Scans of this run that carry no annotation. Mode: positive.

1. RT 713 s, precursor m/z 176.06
# Product m/z	I(rel)
55.91	291
56.92	220
130.00	999
176.05	388

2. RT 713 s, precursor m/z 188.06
# Product m/z	I(rel)
71.01	276
77.00	96
92.00	941
93.01	999
146.84	264

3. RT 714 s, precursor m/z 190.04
# Product m/z	I(rel)
190.04	999

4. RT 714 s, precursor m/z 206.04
# Product m/z	I(rel)
68.02	999
206.05	869

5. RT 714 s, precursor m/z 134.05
# Product m/z	I(rel)
57.91	999
64.90	498
92.86	149

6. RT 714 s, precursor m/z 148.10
# Product m/z	I(rel)
55.90	123
65.01	265
77.00	432
103.00	999

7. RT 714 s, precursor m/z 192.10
# Product m/z	I(rel)
72.90	999
145.87	942

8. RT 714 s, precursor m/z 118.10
# Product m/z	I(rel)
55.91	354
57.91	231
58.04	999
59.04	325
59.90	526
71.89	143
72.90	361
76.90	296
89.89	96
118.03	239

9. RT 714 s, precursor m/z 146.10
# Product m/z	I(rel)
55.90	322
56.91	325
59.90	999
71.89	122
72.90	857
100.89	432
118.01	312

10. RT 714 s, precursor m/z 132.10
# Product m/z	I(rel)
55.91	314
62.90	999
62.95	375
71.89	445
72.90	896
73.90	993
86.05	292
87.98	98
90.86	300

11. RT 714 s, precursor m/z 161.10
# Product m/z	I(rel)
57.03	177
72.90	999
77.00	616
79.02	624
84.92	431
103.00	238
105.02	959
119.03	766
124.90	784
160.98	891

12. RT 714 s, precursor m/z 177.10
# Product m/z	I(rel)
55.91	999
56.91	144
71.89	54
72.90	706
89.89	181
94.85	186
96.92	470
113.91	204
135.02	148
158.89	160

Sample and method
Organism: Homo sapiens
Acquired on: ABI Sciex 5600 TripleTOF
Treatment: standardized isocaloric diet
Time: 4 weeks on diet
Material: serum
Method: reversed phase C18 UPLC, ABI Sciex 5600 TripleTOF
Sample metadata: diluted factor: 2.5; chromatography: Reversed phase; ACQUITY UPLC BEH C18 (100 x 2.1mm,1.7um)
Title: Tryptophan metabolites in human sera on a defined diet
